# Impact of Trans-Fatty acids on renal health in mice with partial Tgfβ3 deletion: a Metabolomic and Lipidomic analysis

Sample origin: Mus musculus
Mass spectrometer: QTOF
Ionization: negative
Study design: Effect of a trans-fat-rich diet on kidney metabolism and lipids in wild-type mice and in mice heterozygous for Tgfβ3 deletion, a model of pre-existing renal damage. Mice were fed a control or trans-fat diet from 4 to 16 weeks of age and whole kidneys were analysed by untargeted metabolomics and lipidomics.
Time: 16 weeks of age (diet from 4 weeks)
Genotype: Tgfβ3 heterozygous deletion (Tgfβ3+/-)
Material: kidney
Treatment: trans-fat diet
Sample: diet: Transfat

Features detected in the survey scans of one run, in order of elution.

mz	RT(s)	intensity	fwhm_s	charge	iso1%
493.240	184	1.1e3	7	-	-
522.193	185	3.6e3	16	1	34
512.163	185	1.2e3	8	-	-
182.954	186	1.0e3	42	-	-
618.315	187	1.3e3	21	-	-
634.334	189	1.8e3	18	1	40
149.908	191	2.0e3	563	-	-
528.310	191	2.0e3	10	1	45
435.252	193	2.4e3	25	-	-
138.945	193	9.5e2	66	-	-
504.272	194	1.0e3	6	-	-
621.202	194	9.6e2	31	-	-
438.299	195	2.2e3	7	1	25
365.237	195	1.3e3	8	-	-
176.954	195	9.6e2	28	-	-
524.290	199	1.4e3	22	-	-
311.962	199	9.4e2	162	-	-
108.989	200	2.0e3	176	-	-
256.934	200	1.1e3	35	-	-
248.965	200	1.0e3	101	-	-
184.950	201	1.8e3	296	-	-
225.004	201	1.2e3	162	-	-
524.208	202	1.1e3	5	-	-
711.417	203	3.0e3	16	1	41
330.031	203	1.9e3	221	-	-
417.241	204	2.2e3	21	1	39
295.228	204	1.2e3	19	-	-
667.306	204	1.0e3	10	-	-
389.194	205	1.3e3	22	-	-
415.192	206	1.0e3	21	-	-
464.163	206	9.8e2	11	-	-
474.193	208	3.0e3	10	1	24
297.244	208	1.7e3	17	-	-
445.239	208	9.6e2	12	-	-
466.330	209	2.0e3	19	-	-
221.947	211	1.6e3	144	-	-
269.131	211	1.3e3	95	-	-
253.217	212	1.3e3	23	-	-
399.147	214	1.0e3	20	-	-
530.287	216	1.2e3	17	-	-
473.311	217	3.6e3	20	1	26
508.341	217	1.6e3	12	1	37
464.312	218	2.2e3	22	-	-
511.304	218	1.6e3	12	1	32
490.179	220	3.5e3	8	-	-
471.255	220	3.3e3	7	1	28
449.268	221	2.4e3	20	1	31
152.979	221	2.3e3	325	-	-
401.290	221	1.0e3	9	-	-
299.026	221	1.0e3	119	-	-
376.950	222	1.0e3	105	-	-
578.282	228	1.5e3	11	-	-
473.163	228	1.3e3	8	-	-
504.181	228	1.2e3	9	-	-
255.940	228	9.6e2	40	-	-
580.234	229	2.5e3	8	1	36
625.232	229	1.7e3	11	-	-
256.954	229	1.7e3	133	-	-
395.221	229	1.3e3	9	-	-
579.227	229	1.0e3	11	-	-
463.209	231	1.2e3	12	-	-
490.178	233	3.9e3	9	1	40
465.208	233	3.7e3	9	1	28
471.255	233	3.2e3	9	1	42
445.255	233	2.1e3	9	-	-
433.191	233	1.9e3	9	-	-
642.217	233	1.8e3	7	1	46
568.196	233	1.7e3	10	1	48
439.134	233	1.6e3	7	-	-
451.229	233	1.6e3	8	-	-
480.151	233	1.5e3	8	-	-
284.268	233	1.2e3	16	-	-
508.213	233	1.1e3	7	-	-
473.282	233	1.1e3	32	-	-
482.148	233	1.1e3	12	-	-
371.220	234	3.4e3	7	1	26
494.161	234	3.2e3	9	1	30
437.213	234	2.8e3	8	1	31
470.160	234	2.2e3	10	1	34
347.220	234	9.4e2	11	-	-
413.212	235	2.5e3	7	-	-
456.182	235	2.4e3	9	1	36
425.164	235	2.1e3	10	1	30
466.166	235	1.5e3	9	-	-
389.209	235	1.2e3	8	-	-
427.228	235	1.0e3	13	-	-
409.191	235	1.0e3	11	-	-
405.173	235	9.8e2	8	-	-
415.210	236	2.8e3	11	1	35
618.216	236	1.1e3	12	-	-
492.347	236	9.4e2	28	-	-
668.287	238	1.1e3	16	-	-
526.306	239	2.9e3	26	-	-
699.308	239	1.1e3	15	-	-
636.350	240	3.9e3	15	1	31
620.331	240	2.4e3	16	-	-
152.995	240	1.8e3	31	-	-
256.934	240	1.0e3	30	-	-
623.217	241	2.3e3	23	-	-
403.048	241	1.8e3	210	1	28
713.284	241	1.6e3	15	1	54
546.282	243	3.1e3	23	1	31
624.223	243	1.7e3	25	-	-
438.271	244	1.6e3	24	-	-
415.214	244	1.0e3	6	-	-
244.972	246	1.7e3	401	-	-
430.048	247	9.9e2	117	-	-
409.273	249	2.9e3	20	1	22
202.929	249	9.5e2	94	-	-
235.925	253	1.9e3	87	-	-
283.008	253	9.5e2	63	-	-
255.942	255	1.1e3	28	-	-
176.958	256	1.1e3	7	-	-
281.967	258	1.2e3	174	-	-
352.858	260	1.7e3	66	-	-
150.914	260	1.0e3	266	-	-
434.295	261	2.1e3	11	-	-
299.260	261	1.3e3	10	-	-
463.289	263	1.2e3	11	-	-
356.165	263	9.9e2	10	-	-
401.163	264	4.0e3	12	1	25
389.213	264	3.6e3	10	1	18
594.216	264	2.7e3	11	1	49
403.229	264	2.5e3	10	-	-
385.191	264	1.9e3	10	-	-
391.135	264	1.6e3	10	-	-
418.165	264	1.3e3	9	-	-
565.263	264	1.1e3	12	-	-
437.232	264	1.1e3	15	-	-
492.187	264	1.0e3	18	-	-
365.210	265	2.1e3	9	-	-
323.221	265	1.8e3	10	-	-
357.172	265	1.6e3	8	-	-
442.167	265	1.3e3	8	-	-
436.133	265	1.3e3	9	-	-
422.154	265	1.3e3	8	-	-
563.092	265	1.2e3	13	-	-
323.259	265	9.7e2	20	-	-
241.059	265	9.7e2	36	-	-
681.060	266	1.8e3	382	-	-
460.213	266	1.5e3	15	-	-
481.207	266	1.4e3	14	-	-
363.214	266	1.1e3	10	-	-
467.189	266	1.1e3	12	-	-
455.206	266	1.0e3	9	-	-
463.232	267	1.3e3	16	-	-
305.249	271	1.5e3	9	-	-
594.378	272	1.2e3	29	-	-
435.288	276	1.6e3	32	-	-
625.106	278	1.1e3	142	-	-
502.224	283	3.2e3	8	1	33
164.930	284	1.3e3	80	-	-
256.934	284	1.2e3	51	-	-
466.328	285	1.6e3	15	1	38
226.967	288	1.1e3	60	-	-
221.974	288	9.9e2	10	-	-
176.953	290	9.9e2	4	-	-
248.964	291	1.0e3	18	-	-
415.228	295	3.2e3	18	1	28
620.232	295	2.6e3	10	1	41
349.237	295	2.0e3	20	1	26
391.223	295	1.5e3	18	-	-
486.228	295	1.4e3	12	-	-
489.248	295	1.2e3	11	-	-
444.181	295	1.2e3	9	-	-
468.183	295	1.1e3	11	-	-
518.201	295	1.0e3	12	-	-
417.150	296	1.4e3	9	-	-
462.149	296	1.3e3	10	-	-
383.189	296	1.2e3	18	-	-
180.912	296	1.0e3	5	-	-
403.244	296	1.0e3	10	-	-
429.244	297	1.9e3	12	1	31
411.207	297	1.9e3	11	1	32
507.221	297	1.4e3	10	-	-
448.169	297	1.0e3	15	-	-
482.166	299	1.8e3	10	-	-
429.187	299	1.4e3	20	-	-
500.227	299	1.1e3	9	-	-
447.271	300	2.3e3	7	1	29
570.211	300	2.0e3	9	1	41
484.164	300	1.7e3	10	-	-
176.956	300	1.1e3	12	-	-
299.260	302	1.9e3	12	-	-
651.104	305	1.7e3	362	-	-
578.085	305	9.5e2	175	-	-
225.003	306	1.1e3	35	-	-
652.103	309	1.0e3	156	-	-
235.925	310	1.8e3	34	-	-
182.955	311	1.0e3	182	-	-
331.264	312	1.2e3	9	-	-
331.028	326	1.1e3	298	-	-
198.966	329	2.0e3	352	-	-
180.917	329	1.5e3	32	-	-
550.282	332	2.1e3	11	1	42
162.839	335	1.4e3	20	-	-
237.020	335	1.1e3	10	-	-
281.967	337	1.1e3	92	-	-
218.885	337	9.7e2	28	-	-
225.917	340	1.4e3	151	-	-
